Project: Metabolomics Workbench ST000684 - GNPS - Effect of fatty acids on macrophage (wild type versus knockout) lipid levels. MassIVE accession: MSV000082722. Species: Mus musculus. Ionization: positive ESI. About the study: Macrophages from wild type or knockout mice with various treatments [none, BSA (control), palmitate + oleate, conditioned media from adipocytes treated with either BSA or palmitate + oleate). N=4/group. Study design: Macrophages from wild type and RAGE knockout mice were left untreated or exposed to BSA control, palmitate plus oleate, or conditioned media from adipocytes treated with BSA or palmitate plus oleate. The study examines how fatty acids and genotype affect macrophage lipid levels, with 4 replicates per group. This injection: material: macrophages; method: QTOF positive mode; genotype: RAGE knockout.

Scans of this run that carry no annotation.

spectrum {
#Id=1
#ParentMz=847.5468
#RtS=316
184.072, 3 | 269.228, 1 |
361.274, 24 | 363.289, 5 |
365.304, 10 | 385.273, 7 |
387.289, 6 | 389.305, 33 |
664.495, 1 | 664.564, 2 |
675.540, 3 | 705.527, 2 |
787.505, 1 | 788.497, 5 |
788.569, 1 | 789.547, 1 |
829.536, 4 | 847.554, 100
}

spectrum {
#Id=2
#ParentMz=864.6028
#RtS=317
361.273, 74 | 363.289, 25 |
365.305, 60 | 385.274, 45 |
387.289, 28 | 389.305, 100 |
675.533, 7 | 811.525, 3 |
829.537, 19 | 846.618, 2 |
847.548, 60
}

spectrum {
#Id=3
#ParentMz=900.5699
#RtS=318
184.073, 6 | 623.497, 100 |
824.580, 3 | 842.592, 16 |
882.589, 2 | 883.510, 5 |
883.541, 8
}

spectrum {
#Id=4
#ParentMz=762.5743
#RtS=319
184.072, 16 | 704.521, 100 |
762.572, 24
}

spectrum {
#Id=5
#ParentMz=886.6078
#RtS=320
184.072, 10 | 385.273, 6 |
387.291, 7 | 609.528, 25 |
625.503, 4 | 626.523, 23 |
697.524, 3 | 810.599, 5 |
828.552, 100 | 868.607, 6 |
869.544, 16 | 869.595, 4 |
886.618, 72
}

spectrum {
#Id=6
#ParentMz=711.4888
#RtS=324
528.474, 59 | 652.467, 100
}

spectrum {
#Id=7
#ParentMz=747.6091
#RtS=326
184.073, 26 | 301.140, 3 |
575.504, 12 | 689.557, 100 |
747.604, 25
}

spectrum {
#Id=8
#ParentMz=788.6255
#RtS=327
184.072, 14 | 599.501, 7 |
730.537, 100
}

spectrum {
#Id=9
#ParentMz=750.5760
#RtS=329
184.073, 18 | 692.521, 100
}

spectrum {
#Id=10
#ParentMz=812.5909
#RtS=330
184.073, 14 | 625.516, 2 |
626.522, 3 | 627.524, 19 |
754.536, 100 | 794.602, 3
}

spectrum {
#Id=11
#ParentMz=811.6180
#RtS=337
184.073, 6 | 339.290, 3 |
340.294, 3 | 625.517, 18 |
626.522, 100 | 793.589, 12
}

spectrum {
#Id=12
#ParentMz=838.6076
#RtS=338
184.073, 12 | 653.538, 5 |
780.551, 100 | 838.601, 24
}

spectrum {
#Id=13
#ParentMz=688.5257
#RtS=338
184.072, 11 | 547.470, 100
}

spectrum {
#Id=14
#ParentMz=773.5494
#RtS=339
184.070, 15 | 337.271, 2 |
362.285, 5 | 503.301, 5 |
601.517, 52 | 632.524, 3 |
715.561, 9 | 718.524, 4 |
718.554, 3 | 740.499, 2 |
740.511, 2 | 740.530, 2 |
741.517, 5 | 755.571, 2 |
755.602, 3 | 756.545, 3 |
768.541, 4 | 773.554, 100
}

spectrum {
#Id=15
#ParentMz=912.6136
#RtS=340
184.072, 10 | 307.309, 2 |
635.538, 91 | 656.557, 2 |
727.580, 3 | 781.571, 4 |
854.567, 100 | 894.659, 2 |
895.573, 26 | 912.620, 44
}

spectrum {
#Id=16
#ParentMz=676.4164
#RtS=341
91.058, 3 | 119.085, 26 |
184.073, 27 | 197.078, 5 |
267.147, 2 | 282.280, 38 |
305.170, 3 | 313.253, 2 |
345.185, 24 | 401.277, 3 |
423.234, 31 | 521.450, 4 |
535.467, 34 | 541.307, 13 |
581.345, 3 | 616.172, 4 |
659.449, 4 | 676.407, 100
}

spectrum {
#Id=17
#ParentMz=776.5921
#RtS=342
184.073, 17 | 339.290, 17 |
340.292, 17 | 591.534, 3 |
718.536, 100 | 758.535, 2
}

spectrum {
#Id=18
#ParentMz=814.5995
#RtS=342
184.073, 24 | 756.554, 98 |
814.594, 100
}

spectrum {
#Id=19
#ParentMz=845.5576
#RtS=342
184.074, 35 | 339.288, 14 |
340.293, 35 | 341.290, 16 |
342.293, 14 | 389.306, 20 |
390.307, 32 | 391.310, 20 |
392.312, 16 | 585.522, 100 |
606.538, 28 | 606.574, 14 |
656.537, 16 | 703.574, 94 |
758.563, 14 | 785.572, 11 |
828.578, 20 | 828.611, 25
}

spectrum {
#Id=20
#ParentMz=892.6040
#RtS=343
387.290, 8 | 389.304, 100 |
391.321, 7 | 613.516, 2 |
614.514, 4 | 615.532, 13 |
703.567, 3 | 857.560, 5 |
875.577, 22 | 892.604, 34
}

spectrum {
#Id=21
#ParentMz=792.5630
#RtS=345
184.073, 13 | 337.276, 2 |
339.290, 80 | 341.307, 3 |
603.520, 2 | 651.535, 2 |
757.542, 6 | 775.547, 20 |
792.557, 100
}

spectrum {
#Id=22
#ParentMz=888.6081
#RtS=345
611.539, 100 | 628.533, 3 |
830.567, 18 | 871.571, 32 |
888.608, 12
}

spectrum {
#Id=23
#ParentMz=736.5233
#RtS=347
184.073, 3 | 551.503, 100
}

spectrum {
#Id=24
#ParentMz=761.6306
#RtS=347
184.073, 24 | 576.504, 7 |
577.520, 2 | 703.574, 100 |
761.625, 15
}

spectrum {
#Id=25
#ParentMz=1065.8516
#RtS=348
184.074, 16 | 542.491, 6 |
666.472, 11 | 703.571, 100 |
704.575, 22 | 725.558, 68 |
726.554, 12 | 1065.844, 22
}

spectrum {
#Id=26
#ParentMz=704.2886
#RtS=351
86.098, 2 | 125.001, 5 |
184.073, 100 | 185.076, 40 |
686.568, 12 | 702.330, 5
}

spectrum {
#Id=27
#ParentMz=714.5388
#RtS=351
184.074, 21 | 573.489, 60 |
706.537, 24 | 714.536, 100
}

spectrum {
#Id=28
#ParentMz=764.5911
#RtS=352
184.074, 39 | 577.519, 5 |
578.522, 7 | 579.526, 38 |
623.504, 27 | 706.537, 100
}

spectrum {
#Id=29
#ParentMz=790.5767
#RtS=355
184.074, 21 | 369.350, 3 |
732.553, 100 | 790.579, 65
}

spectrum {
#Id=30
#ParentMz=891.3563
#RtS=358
184.074, 7 | 627.545, 1 |
629.531, 1 | 629.548, 1 |
630.546, 2 | 631.543, 3 |
733.584, 1 | 806.588, 3 |
808.584, 6 | 831.517, 2 |
832.580, 6 | 833.591, 66 |
874.549, 3 | 891.351, 100
}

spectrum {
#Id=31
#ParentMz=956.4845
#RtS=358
88.114, 4 | 184.067, 3 |
285.168, 1 | 679.569, 21 |
704.114, 1 | 732.556, 4 |
733.566, 5 | 754.518, 2 |
754.572, 2 | 856.593, 3 |
896.601, 1 | 912.553, 2 |
912.587, 2 | 924.616, 2 |
938.679, 1 | 939.584, 6 |
939.625, 1 | 956.475, 100
}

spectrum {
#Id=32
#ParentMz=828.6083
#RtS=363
184.074, 28 | 603.536, 4 |
623.500, 9 | 627.533, 8 |
629.547, 8 | 643.551, 4 |
645.485, 90 | 768.556, 9 |
769.479, 100 | 770.572, 23
}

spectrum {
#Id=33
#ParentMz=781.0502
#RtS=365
146.982, 13 | 184.073, 64 |
185.076, 10 | 575.506, 9 |
576.507, 21 | 592.536, 18 |
597.483, 33 | 598.489, 69 |
621.487, 11 | 640.546, 4 |
721.476, 36 | 722.479, 100 |
745.466, 8 | 745.499, 5 |
758.567, 57 | 759.577, 7 |
761.571, 5 | 781.042, 8
}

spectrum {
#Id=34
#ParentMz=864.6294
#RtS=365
184.073, 13 | 522.523, 15 |
540.538, 33 | 587.542, 6 |
679.566, 100 | 680.566, 4 |
723.533, 7 | 782.565, 8 |
806.568, 73 | 846.632, 3
}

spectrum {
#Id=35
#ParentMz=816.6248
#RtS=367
184.072, 28 | 341.301, 4 |
627.534, 46 | 629.542, 3 |
630.542, 3 | 631.551, 7 |
758.569, 100 | 782.572, 3 |
783.572, 6 | 799.549, 3
}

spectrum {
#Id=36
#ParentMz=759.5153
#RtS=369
86.098, 3 | 125.000, 9 |
184.073, 100 | 185.075, 43 |
497.342, 2 | 576.504, 2 |
757.148, 13
}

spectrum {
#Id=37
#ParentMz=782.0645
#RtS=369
86.098, 4 | 125.000, 10 |
166.062, 2 | 184.072, 100 |
184.855, 4 | 184.962, 7 |
185.167, 4 | 478.328, 3 |
496.339, 9 | 526.326, 4 |
599.501, 2 | 780.071, 21
}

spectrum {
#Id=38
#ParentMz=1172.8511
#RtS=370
184.071, 17 | 720.555, 31 |
721.542, 13 | 754.558, 11 |
758.574, 38 | 780.555, 38 |
781.564, 17 | 782.567, 100 |
782.607, 19 | 783.554, 22 |
783.586, 24 | 804.548, 66 |
805.553, 28 | 808.575, 28 |
808.618, 10 | 809.584, 20 |
830.572, 25 | 1172.848, 50
}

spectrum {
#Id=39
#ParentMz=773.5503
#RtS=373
184.073, 30 | 185.077, 5 |
361.275, 6 | 362.279, 7 |
385.273, 84 | 386.276, 100 |
388.261, 51 | 389.265, 38 |
412.260, 3 | 413.269, 4 |
508.279, 6 | 509.285, 8 |
549.486, 5 | 632.513, 62 |
720.554, 20 | 721.559, 18 |
746.567, 10 | 755.520, 7
}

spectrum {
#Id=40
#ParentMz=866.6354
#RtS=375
184.073, 16 | 808.585, 100 |
866.629, 65
}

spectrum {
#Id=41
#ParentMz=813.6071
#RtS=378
341.305, 6 | 342.310, 5 |
627.535, 11 | 628.538, 100 |
629.550, 16 | 754.487, 2
}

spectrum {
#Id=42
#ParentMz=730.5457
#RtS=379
184.073, 45 | 575.502, 100 |
589.517, 2
}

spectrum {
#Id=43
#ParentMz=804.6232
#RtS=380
184.072, 21 | 619.558, 4 |
649.519, 4 | 745.482, 2 |
746.570, 100
}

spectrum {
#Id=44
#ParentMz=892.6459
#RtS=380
184.073, 16 | 834.601, 100 |
892.645, 87
}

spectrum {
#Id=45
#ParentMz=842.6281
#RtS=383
184.073, 15 | 655.562, 1 |
656.570, 1 | 657.573, 6 |
701.550, 1 | 784.587, 25 |
839.931, 1 | 842.628, 100
}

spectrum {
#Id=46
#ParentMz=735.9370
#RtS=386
86.098, 5 | 125.000, 11 |
166.063, 2 | 184.073, 100 |
184.856, 2 | 184.963, 5 |
185.075, 41 | 186.078, 9 |
479.333, 3 | 496.341, 2 |
497.345, 4 | 552.505, 2 |
733.228, 10
}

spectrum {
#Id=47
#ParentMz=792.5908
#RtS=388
184.073, 28 | 552.344, 2 |
605.550, 2 | 606.555, 3 |
607.558, 15 | 651.535, 58 |
652.539, 3 | 734.571, 19 |
790.055, 1 | 792.585, 100
}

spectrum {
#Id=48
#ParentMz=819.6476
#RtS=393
184.073, 61 | 185.075, 9 |
678.552, 3 | 760.586, 10 |
761.588, 100
}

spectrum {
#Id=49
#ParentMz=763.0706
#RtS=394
125.000, 5 | 184.074, 100 |
185.077, 46 | 186.078, 29 |
187.081, 4 | 578.521, 3 |
761.157, 3
}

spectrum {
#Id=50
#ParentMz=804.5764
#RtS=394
184.075, 10 | 605.550, 10 |
619.549, 1 | 635.542, 1 |
663.537, 38 | 760.597, 1 |
804.577, 100
}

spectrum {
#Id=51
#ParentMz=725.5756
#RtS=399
203.179, 8 | 204.183, 4 |
266.285, 8 | 267.288, 6 |
269.227, 6 | 270.230, 5 |
279.268, 7 | 280.272, 6 |
361.274, 89 | 362.277, 100 |
364.261, 82 | 365.265, 71 |
439.302, 4 | 484.283, 11 |
485.287, 16 | 583.509, 7 |
584.512, 73 | 707.521, 14
}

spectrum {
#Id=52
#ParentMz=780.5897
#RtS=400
184.073, 20 | 611.539, 3 |
639.535, 100 | 640.538, 3
}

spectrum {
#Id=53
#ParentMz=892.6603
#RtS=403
143.120, 3 | 143.152, 7 |
184.075, 14 | 568.551, 6 |
707.597, 12 | 709.559, 5 |
750.537, 8 | 788.508, 7 |
810.589, 36 | 810.640, 3 |
833.558, 7 | 833.595, 4 |
834.598, 100 | 834.674, 4 |
835.605, 6 | 874.635, 6 |
874.696, 3 | 875.638, 5
}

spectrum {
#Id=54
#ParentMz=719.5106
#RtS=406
184.073, 33 | 185.077, 9 |
577.521, 11 | 578.523, 100
}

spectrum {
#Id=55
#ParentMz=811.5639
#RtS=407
86.098, 3 | 125.001, 8 |
184.074, 100 | 185.076, 43 |
525.376, 3 | 809.017, 13
}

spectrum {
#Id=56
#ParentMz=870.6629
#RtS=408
184.073, 16 | 787.607, 3 |
811.604, 5 | 812.610, 71 |
870.660, 100
}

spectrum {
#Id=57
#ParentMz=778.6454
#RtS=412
184.073, 10 | 362.278, 2 |
388.294, 3 | 414.309, 3 |
415.313, 3 | 637.557, 100 |
638.560, 3 | 720.592, 66
}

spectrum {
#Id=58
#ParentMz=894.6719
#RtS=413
184.075, 13 | 627.538, 3 |
794.605, 2 | 836.618, 100 |
837.616, 2
}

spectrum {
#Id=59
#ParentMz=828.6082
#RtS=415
184.073, 71 | 185.077, 9 |
315.266, 7 | 389.306, 13 |
530.323, 11 | 603.541, 10 |
604.538, 37 | 628.552, 19 |
629.544, 24 | 643.567, 57 |
643.595, 13 | 687.597, 100 |
727.565, 3 | 768.562, 4 |
768.592, 8 | 769.563, 23 |
770.606, 99 | 810.660, 12
}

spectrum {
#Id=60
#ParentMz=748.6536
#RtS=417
125.000, 4 | 184.073, 100 |
185.076, 48 | 186.077, 21 |
607.548, 3 | 746.224, 7
}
